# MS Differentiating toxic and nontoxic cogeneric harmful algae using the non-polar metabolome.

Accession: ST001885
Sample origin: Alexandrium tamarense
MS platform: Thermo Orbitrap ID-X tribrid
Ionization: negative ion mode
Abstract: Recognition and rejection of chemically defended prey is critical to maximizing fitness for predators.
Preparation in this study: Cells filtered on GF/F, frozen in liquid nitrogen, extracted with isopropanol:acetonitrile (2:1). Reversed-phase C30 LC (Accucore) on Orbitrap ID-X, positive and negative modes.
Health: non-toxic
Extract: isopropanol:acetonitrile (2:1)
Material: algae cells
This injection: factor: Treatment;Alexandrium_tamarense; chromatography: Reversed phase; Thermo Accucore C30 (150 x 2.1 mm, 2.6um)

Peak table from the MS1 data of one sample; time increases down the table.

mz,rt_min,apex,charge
451.039,2.07,7.9e4,-
218.989,2.07,7.8e4,-
773.413,2.08,3.8e5,1
756.490,2.08,3.2e5,1
665.325,2.08,2.3e5,1
746.359,2.08,1.9e5,2
895.474,2.08,8.0e4,-
877.499,2.09,2.1e5,-
1271.535,2.09,1.6e5,-
375.127,2.09,1.3e5,-
381.247,2.09,1.2e5,-
1113.464,2.09,9.7e4,1
871.417,2.09,9.5e4,-
833.425,2.09,9.1e4,-
395.259,2.09,9.0e4,-
849.419,2.09,8.0e4,-
469.285,2.10,3.1e5,-
538.316,2.10,3.0e5,1
670.417,2.10,2.5e5,1
809.436,2.10,2.3e5,1
513.311,2.10,1.7e5,-
589.322,2.10,1.4e5,-
458.162,2.10,1.4e5,-
275.202,2.10,1.2e5,-
963.496,2.10,1.1e5,1
401.254,2.10,1.1e5,-
835.441,2.10,9.1e4,-
660.396,2.10,9.0e4,-
513.323,2.10,8.0e4,-
1279.355,2.11,4.2e5,1
375.236,2.11,3.0e5,-
987.515,2.11,2.6e5,1
1043.499,2.11,2.2e5,1
401.235,2.11,2.2e5,-
610.473,2.11,2.0e5,-
852.479,2.11,1.9e5,1
893.458,2.11,1.7e5,1
875.444,2.11,1.6e5,1
707.161,2.11,1.5e5,1
515.339,2.11,1.5e5,-
865.463,2.11,1.3e5,-
928.485,2.11,1.2e5,-
723.397,2.11,1.2e5,-
889.496,2.11,1.1e5,-
1315.535,2.11,1.0e5,-
699.411,2.11,1.0e5,-
523.259,2.11,1.0e5,-
713.331,2.11,9.5e4,-
439.286,2.11,9.1e4,-
807.457,2.11,8.8e4,-
869.402,2.11,8.3e4,-
1004.544,2.11,8.2e4,-
531.319,2.11,7.7e4,-
489.278,2.12,4.7e5,1
401.164,2.12,3.2e5,-
159.975,2.12,2.7e5,-
911.505,2.12,1.7e5,1
557.336,2.12,1.4e5,-
423.007,2.12,1.3e5,-
1263.774,2.12,1.3e5,1
861.410,2.12,1.1e5,-
924.570,2.12,1.1e5,-
697.396,2.12,1.0e5,-
997.494,2.12,1.0e5,-
768.951,2.12,1.0e5,-
633.035,2.12,9.3e4,-
481.013,2.12,9.3e4,-
878.503,2.12,8.3e4,-
785.436,2.12,8.3e4,-
1272.536,2.12,8.1e4,-
465.018,2.12,8.1e4,-
875.560,2.12,7.9e4,-
1269.530,2.12,3.8e5,1
711.501,2.12,3.4e5,1
841.438,2.12,2.5e5,1
455.317,2.12,2.2e5,1
887.480,2.12,2.1e5,1
772.501,2.12,1.7e5,-
173.436,2.12,1.5e5,-
882.450,2.12,1.5e5,-
739.394,2.12,1.4e5,1
156.981,2.12,1.4e5,-
501.287,2.12,1.3e5,-
885.466,2.12,1.2e5,-
411.348,2.12,1.2e5,-
308.998,2.12,1.1e5,-
898.569,2.12,9.9e4,-
775.430,2.12,9.0e4,-
941.491,2.12,8.5e4,-
489.260,2.12,8.5e4,-
1532.024,2.12,7.9e4,-
662.346,2.13,4.7e5,1
719.140,2.13,2.9e5,-
423.291,2.13,2.7e5,1
395.247,2.13,1.9e5,-
401.270,2.13,1.3e5,-
501.267,2.13,1.2e5,-
907.563,2.13,1.0e5,-
1316.539,2.13,9.4e4,-
1071.531,2.13,9.2e4,-
511.269,2.13,9.0e4,-
351.008,2.13,8.5e4,-
383.014,2.13,7.6e4,-
501.196,2.14,2.8e5,-
669.184,2.14,2.3e5,-
719.257,2.14,2.1e5,1
1365.976,2.14,1.9e5,1
878.465,2.14,1.4e5,-
242.987,2.14,1.0e5,-
810.537,2.14,9.6e4,-
332.998,2.14,9.1e4,-
1005.507,2.15,4.0e5,1
811.533,2.15,3.6e5,1
987.496,2.15,3.4e5,1
1305.711,2.15,2.4e5,1
231.932,2.15,2.0e5,-
962.564,2.15,1.6e5,-
721.137,2.15,1.5e5,-
787.428,2.15,1.4e5,1
799.511,2.15,1.4e5,-
523.305,2.15,1.3e5,-
800.516,2.15,1.2e5,-
713.389,2.15,1.0e5,-
867.513,2.15,9.5e4,-
174.828,2.15,9.1e4,-
994.938,2.15,8.9e4,-
433.012,2.15,8.2e4,-
505.011,2.15,7.7e4,-
172.830,2.16,4.5e5,-
395.247,2.16,3.8e5,-
199.805,2.16,3.7e5,-
903.440,2.16,2.9e5,1
788.496,2.16,2.8e5,1
720.352,2.16,2.6e5,1
839.454,2.16,2.1e5,-
723.417,2.16,1.7e5,1
1264.758,2.16,1.5e5,1
1465.808,2.16,1.1e5,1
566.105,2.16,9.8e4,-
1062.545,2.16,9.6e4,-
285.001,2.16,9.0e4,-
799.428,2.16,8.2e4,-
409.263,2.16,7.8e4,-
733.030,2.16,7.6e4,-
168.836,2.17,4.3e5,-
966.541,2.17,2.4e5,1
174.829,2.17,1.7e5,-
686.448,2.17,1.5e5,1
678.443,2.17,1.4e5,-
409.332,2.17,1.1e5,-
1671.912,2.17,9.6e4,-
564.342,2.17,9.0e4,-
1064.049,2.17,7.9e4,-
877.462,2.18,3.0e5,-
866.510,2.18,2.0e5,-
173.435,2.18,1.9e5,-
765.410,2.18,1.7e5,1
862.532,2.18,1.4e5,1
1298.529,2.18,1.3e5,-
918.990,2.18,9.9e4,-
505.354,2.18,9.4e4,-
377.237,2.18,9.4e4,-
965.583,2.18,9.3e4,-
746.449,2.18,8.3e4,-
367.003,2.18,8.0e4,-
655.420,2.19,2.1e5,1
655.370,2.19,1.7e5,-
789.443,2.19,1.4e5,1
963.567,2.19,1.2e5,-
943.507,2.19,1.1e5,-
300.992,2.19,8.7e4,-
988.962,2.19,8.6e4,-
273.017,2.19,8.4e4,-
701.427,2.20,3.7e5,1
961.517,2.20,3.0e5,1
755.425,2.20,2.9e5,1
795.274,2.20,2.3e5,1
981.499,2.20,9.9e4,-
616.361,2.20,9.4e4,-
241.011,2.20,8.6e4,-
753.410,2.20,8.0e4,-
369.207,2.21,3.2e5,1
748.370,2.21,2.5e5,2
749.415,2.21,1.9e5,-
439.274,2.21,1.5e5,-
945.522,2.21,1.5e5,1
562.323,2.21,1.4e5,-
786.517,2.21,1.4e5,-
674.412,2.21,1.3e5,-
345.104,2.21,1.2e5,-
978.653,2.21,1.1e5,-
459.312,2.21,1.1e5,-
1726.068,2.21,9.7e4,-
1075.510,2.21,8.8e4,-
881.448,2.22,2.9e5,-
893.494,2.22,2.2e5,1
864.548,2.22,1.3e5,-
441.301,2.22,1.1e5,-
1059.515,2.22,1.1e5,-
884.448,2.22,9.9e4,-
301.217,2.22,8.9e4,-
413.339,2.22,8.8e4,-
801.444,2.22,8.7e4,-
563.343,2.22,8.1e4,-
881.494,2.23,3.8e5,1
737.415,2.23,3.2e5,1
855.479,2.23,2.2e5,1
483.300,2.23,1.3e5,-
958.590,2.23,7.9e4,-
748.431,2.24,1.8e5,-
784.486,2.24,1.7e5,1
365.236,2.24,1.6e5,-
552.332,2.24,1.5e5,-
747.289,2.24,1.2e5,-
818.948,2.24,1.2e5,-
891.514,2.24,1.1e5,-
1265.982,2.24,8.6e4,-
449.007,2.24,8.2e4,-
907.462,2.24,8.1e4,-
699.195,2.24,4.6e5,1
377.142,2.24,3.0e5,-
926.600,2.24,2.7e5,1
727.226,2.24,2.7e5,1
581.140,2.24,2.3e5,-
912.549,2.24,2.2e5,1
718.438,2.24,1.8e5,-
907.510,2.24,1.6e5,1
1756.116,2.24,1.5e5,1
957.431,2.24,1.4e5,1
725.415,2.24,1.0e5,-
1710.108,2.24,9.5e4,1
398.291,2.24,9.4e4,-
244.986,2.24,7.7e4,-
974.585,2.25,3.6e5,1
724.464,2.25,2.9e5,1
239.060,2.25,2.3e5,-
939.421,2.25,1.8e5,1
833.425,2.25,1.7e5,-
277.218,2.25,1.7e5,-
834.429,2.25,1.5e5,-
727.350,2.25,1.5e5,-
893.431,2.25,1.4e5,1
658.372,2.25,1.3e5,-
797.449,2.25,1.3e5,1
815.415,2.25,1.2e5,1
713.210,2.25,1.2e5,-
708.391,2.25,1.1e5,-
724.211,2.25,1.1e5,-
223.029,2.25,8.4e4,-
798.414,2.25,7.8e4,-
913.938,2.26,3.2e5,-
782.470,2.26,2.7e5,1
800.532,2.26,1.9e5,1
723.208,2.26,1.4e5,-
313.079,2.26,9.9e4,-
926.530,2.26,9.6e4,-
467.375,2.26,8.7e4,-
641.406,2.26,7.9e4,-
478.391,2.27,2.0e5,-
723.417,2.27,1.5e5,-
911.441,2.27,1.4e5,-
815.459,2.27,1.3e5,-
759.542,2.27,1.3e5,-
482.349,2.27,1.2e5,-
986.622,2.27,9.5e4,-
895.447,2.28,2.8e5,1
299.099,2.28,2.0e5,-
439.380,2.28,1.8e5,-
430.318,2.28,1.6e5,-
898.466,2.28,1.5e5,-
667.408,2.28,1.4e5,-
684.388,2.28,1.3e5,-
726.480,2.28,1.2e5,-
622.417,2.28,1.2e5,-
866.482,2.28,1.2e5,-
863.589,2.28,1.1e5,-
864.593,2.28,1.0e5,-
814.496,2.28,9.7e4,-
1027.486,2.28,9.1e4,-
906.559,2.28,8.9e4,-
616.406,2.28,8.3e4,-
833.469,2.28,8.0e4,-
1025.489,2.29,3.5e5,-
271.228,2.29,2.4e5,-
913.457,2.29,1.4e5,1
989.548,2.29,1.3e5,1
781.454,2.29,1.2e5,-
515.285,2.29,9.8e4,-
817.475,2.29,9.4e4,-
273.017,2.29,8.1e4,-
817.442,2.29,7.8e4,-
941.436,2.30,2.7e5,1
729.491,2.30,2.1e5,-
959.447,2.30,1.8e5,1
884.530,2.30,1.0e5,-
984.561,2.30,1.0e5,1
646.417,2.30,8.2e4,-
741.354,2.31,4.4e5,1
943.452,2.31,2.9e5,1
835.441,2.31,2.2e5,1
379.234,2.31,2.0e5,-
799.464,2.31,1.8e5,1
761.461,2.31,1.6e5,-
751.443,2.31,1.6e5,1
885.501,2.31,1.5e5,1
835.488,2.31,1.5e5,-
471.333,2.31,1.4e5,-
755.382,2.31,1.4e5,2
502.376,2.31,1.3e5,-
1033.538,2.31,1.2e5,1
411.210,2.31,1.2e5,-
1094.932,2.31,1.0e5,-
333.228,2.31,9.2e4,-
865.552,2.31,9.1e4,-
715.350,2.31,8.6e4,-
976.565,2.31,8.1e4,-
950.586,2.31,7.9e4,-
819.446,2.32,4.6e5,1
817.430,2.32,4.0e5,1
327.127,2.32,3.9e5,-
365.248,2.32,3.7e5,-
449.312,2.32,3.0e5,-
807.452,2.32,2.9e5,-
655.473,2.32,2.5e5,-
643.421,2.32,1.6e5,1
630.383,2.32,1.5e5,-
437.268,2.32,1.4e5,-
439.284,2.32,1.1e5,-
664.383,2.32,1.1e5,-
428.158,2.32,9.8e4,-
822.447,2.32,9.1e4,-
481.333,2.32,8.3e4,-
515.016,2.32,8.3e4,-
333.018,2.32,8.2e4,-
465.018,2.32,8.2e4,-
473.005,2.32,7.7e4,-
1026.492,2.33,2.1e5,-
591.357,2.33,2.0e5,1
897.462,2.33,1.9e5,-
411.359,2.33,1.4e5,-
626.336,2.33,1.3e5,-
502.331,2.33,9.6e4,-
1088.957,2.33,9.5e4,-
717.377,2.33,8.9e4,-
909.478,2.33,7.7e4,-
890.564,2.34,3.5e5,1
814.391,2.34,2.1e5,1
512.360,2.34,2.0e5,-
381.337,2.34,1.5e5,-
783.457,2.34,1.4e5,-
567.088,2.34,1.2e5,-
964.580,2.34,1.1e5,-
757.436,2.34,9.5e4,-
204.989,2.34,8.9e4,-
901.457,2.34,8.8e4,-
569.022,2.34,8.6e4,-
779.438,2.34,8.4e4,-
451.039,2.34,7.8e4,-
895.544,2.35,4.0e5,1
861.420,2.35,3.7e5,-
787.477,2.35,1.3e5,1
192.989,2.35,1.1e5,-
368.999,2.35,8.6e4,-
894.594,2.36,1.8e5,-
764.496,2.36,1.5e5,1
863.417,2.36,1.4e5,-
623.178,2.36,1.4e5,-
895.510,2.36,1.3e5,-
373.010,2.36,1.3e5,-
991.577,2.36,1.1e5,-
854.564,2.36,1.0e5,-
712.464,2.36,1.0e5,-
387.026,2.36,9.5e4,-
946.569,2.36,9.2e4,-
846.538,2.36,8.8e4,-
893.520,2.36,8.3e4,-
383.014,2.36,8.0e4,-
844.507,2.37,4.2e5,1
916.561,2.37,2.7e5,-
926.599,2.37,2.3e5,-
405.017,2.37,1.5e5,-
857.497,2.37,1.2e5,-
538.376,2.37,8.5e4,-
429.286,2.38,3.9e5,1
377.268,2.38,3.4e5,-
349.241,2.38,2.4e5,-
700.446,2.38,2.2e5,-
473.293,2.38,1.4e5,-
783.490,2.38,1.2e5,-
909.577,2.38,9.1e4,-
733.358,2.39,3.5e5,1
905.530,2.39,2.6e5,-
421.275,2.39,2.6e5,1
443.302,2.39,2.6e5,-
779.462,2.39,2.4e5,1
869.472,2.39,2.2e5,1
156.981,2.39,2.2e5,-
899.460,2.39,1.9e5,1
1010.583,2.39,1.9e5,1
968.611,2.39,1.8e5,1
